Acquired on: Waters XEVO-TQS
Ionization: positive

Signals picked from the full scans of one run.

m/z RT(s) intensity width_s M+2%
259.135 1100 1.1e7 46 -
160.903 1100 1.1e7 17 -
217.256 1100 1.1e7 46 -
245.112 1100 1.1e7 45 -
217.192 1100 1.0e7 39 -
203.296 1100 1.0e7 21 -
207.203 1100 1.0e7 23 -
216.872 1100 9.9e6 41 -
275.208 1100 9.9e6 34 -
118.892 1100 9.8e6 6 -
275.144 1100 9.8e6 25 -
258.943 1100 9.6e6 39 -
261.056 1100 9.5e6 42 -
111.207 1100 9.3e6 13 -
192.730 1100 9.3e6 7 -
218.217 1100 9.1e6 23 -
83.412 1101 2.0e7 16 -
55.168 1101 1.4e7 9 -
218.857 1101 1.3e7 49 -
218.729 1101 1.2e7 35 -
54.912 1101 1.1e7 13 -
188.824 1101 1.1e7 17 -
232.625 1101 1.0e7 13 -
166.026 1101 9.8e6 8 -
135.095 1101 9.2e6 7 -
82.580 1102 2.1e7 14 -
218.025 1102 1.1e7 32 -
55.040 1102 1.1e7 19 -
192.218 1102 9.3e6 12 -
260.864 1102 8.9e6 22 -
82.516 1102 8.2e6 7 -
99.551 1103 1.2e7 13 -
174.351 1103 9.6e6 13 -
285.069 1103 8.5e6 16 -
55.232 1103 8.2e6 7 -
183.573 1104 1.5e7 20 -
100.512 1104 1.3e7 7 -
183.637 1104 1.2e7 13 -
55.104 1104 1.0e7 11 -
142.972 1104 9.8e6 9 -
218.665 1104 9.6e6 37 -
54.848 1104 9.2e6 14 -
220.906 1104 8.0e6 16 -
165.129 1105 2.0e7 14 -
164.745 1105 1.8e7 18 -
164.681 1105 1.8e7 12 -
165.193 1105 1.5e7 26 -
284.941 1105 9.2e6 21 -
274.952 1105 8.3e6 18 -
142.844 1105 8.2e6 5 -
69.066 1105 8.0e6 8 -
165.065 1106 2.0e7 12 -
165.001 1106 1.9e7 14 -
164.809 1106 1.7e7 14 -
164.617 1106 1.7e7 13 -
164.553 1106 1.5e7 10 -
146.750 1106 9.7e6 10 -
142.908 1106 9.4e6 6 -
284.749 1106 9.1e6 4 -
143.036 1106 8.6e6 5 -
217.705 1106 7.9e6 7 -
284.877 1106 7.7e6 10 -
215.015 1106 6.9e6 10 -
165.258 1107 1.4e7 18 -
317.213 1107 1.2e7 20 -
164.489 1107 1.1e7 9 -
317.277 1107 1.0e7 25 -
216.808 1107 1.0e7 42 -
164.937 1108 1.8e7 19 -
317.149 1108 1.2e7 17 -
317.341 1108 1.1e7 19 -
317.405 1108 1.1e7 13 -
317.469 1108 9.8e6 13 -
317.021 1108 9.8e6 23 -
217.320 1108 9.7e6 14 -
173.134 1108 7.6e6 11 -
217.769 1108 7.5e6 4 -
216.616 1108 7.4e6 6 -
215.079 1108 7.3e6 22 -
172.878 1108 7.3e6 16 -
317.085 1109 1.0e7 31 -
339.176 1109 9.2e6 36 -
338.984 1109 9.2e6 38 -
245.176 1109 8.7e6 38 -
143.164 1109 8.0e6 10 -
189.144 1109 7.4e6 7 -
704.504 1109 6.4e6 4 -
218.281 1110 9.8e6 32 -
173.647 1110 9.4e6 13 -
173.262 1110 8.8e6 16 -
338.920 1110 8.7e6 37 -
218.601 1110 8.1e6 8 -
177.297 1110 6.7e6 6 -
245.048 1111 8.9e6 12 -
260.800 1111 8.5e6 46 -
339.304 1111 8.1e6 36 -
339.432 1111 7.7e6 33 -
247.033 1111 7.2e6 6 -
259.263 1111 6.9e6 7 -
240.757 1111 6.7e6 9 -
339.240 1112 9.9e6 29 -
338.856 1112 9.7e6 18 -
192.026 1112 7.7e6 6 -
240.950 1113 9.9e6 9 -
339.048 1113 9.6e6 44 -
244.856 1113 9.5e6 34 -
260.736 1113 8.2e6 11 -
243.191 1113 8.2e6 5 -
287.118 1113 8.1e6 7 -
242.678 1113 8.0e6 15 -
201.055 1113 7.9e6 11 -
249.146 1113 7.9e6 16 -
339.368 1113 7.5e6 38 -
295.250 1113 6.5e6 57 -
316.957 1114 1.1e7 20 -
316.765 1114 1.0e7 15 -
243.127 1114 8.8e6 36 -
261.313 1114 8.7e6 22 -
261.185 1114 8.7e6 28 -
232.625 1114 8.0e6 5 -
294.994 1114 7.7e6 39 -
248.890 1114 7.6e6 9 -
249.082 1114 7.4e6 25 -
269.189 1114 7.3e6 11 -
174.479 1115 7.6e6 7 -
233.329 1115 7.5e6 11 -
258.623 1115 7.3e6 6 -
242.999 1115 7.2e6 5 -
339.496 1115 7.1e6 8 -
235.122 1115 7.1e6 39 -
260.672 1115 6.6e6 14 -
235.058 1116 8.9e6 7 -
214.887 1116 7.1e6 9 -
274.888 1116 7.1e6 19 -
286.990 1116 6.7e6 11 -
729.280 1117 1.8e7 8 -
729.344 1117 1.5e7 9 -
723.902 1117 1.5e7 12 -
729.408 1117 1.5e7 9 -
729.024 1117 1.5e7 9 -
723.838 1117 1.5e7 13 -
729.152 1117 1.4e7 9 -
728.896 1117 1.4e7 10 -
729.792 1117 1.1e7 6 -
728.768 1117 9.5e6 7 -
725.374 1117 9.5e6 8 -
729.664 1117 8.9e6 6 -
218.089 1117 8.6e6 18 -
729.856 1117 8.6e6 7 -
730.048 1117 8.0e6 5 -
172.942 1117 7.7e6 29 -
249.018 1117 7.4e6 15 -
173.006 1117 7.1e6 18 -
278.217 1117 7.1e6 9 -
242.743 1117 7.0e6 15 -
245.240 1117 6.6e6 23 -
280.010 1117 6.1e6 8 -
724.542 1118 1.9e7 10 -
724.606 1118 1.8e7 9 -
729.216 1118 1.7e7 9 -
729.088 1118 1.5e7 9 -
724.798 1118 1.4e7 10 -
729.472 1118 1.4e7 9 -
724.734 1118 1.3e7 11 -
728.960 1118 1.3e7 9 -
724.670 1118 1.3e7 12 -
724.926 1118 1.3e7 11 -
725.118 1118 1.2e7 10 -
724.990 1118 1.2e7 12 -
724.862 1118 1.2e7 11 -
729.536 1118 1.1e7 8 -
729.600 1118 1.1e7 6 -
173.198 1118 1.1e7 24 -
725.438 1118 1.0e7 10 -
723.774 1118 1.0e7 11 -
728.832 1118 1.0e7 8 -
725.054 1118 1.0e7 12 -
176.849 1118 1.0e7 10 -
725.310 1118 9.6e6 10 -
729.984 1118 9.5e6 5 -
725.182 1118 9.5e6 12 -
766.412 1118 9.1e6 6 -
766.476 1118 8.6e6 6 -
725.246 1118 8.3e6 8 -
287.054 1118 8.0e6 34 -
216.680 1118 7.7e6 14 -
192.154 1118 7.5e6 6 -
188.824 1118 6.9e6 7 -
163.080 1118 6.8e6 17 -
765.387 1119 1.8e7 13 -
764.939 1119 1.5e7 12 -
765.579 1119 1.4e7 12 -
765.707 1119 1.1e7 12 -
243.063 1119 9.8e6 34 -
261.249 1119 9.2e6 13 -
191.321 1119 9.1e6 7 -
339.112 1119 9.1e6 39 -
207.138 1119 8.9e6 7 -
242.807 1119 8.7e6 30 -
766.156 1119 8.6e6 9 -
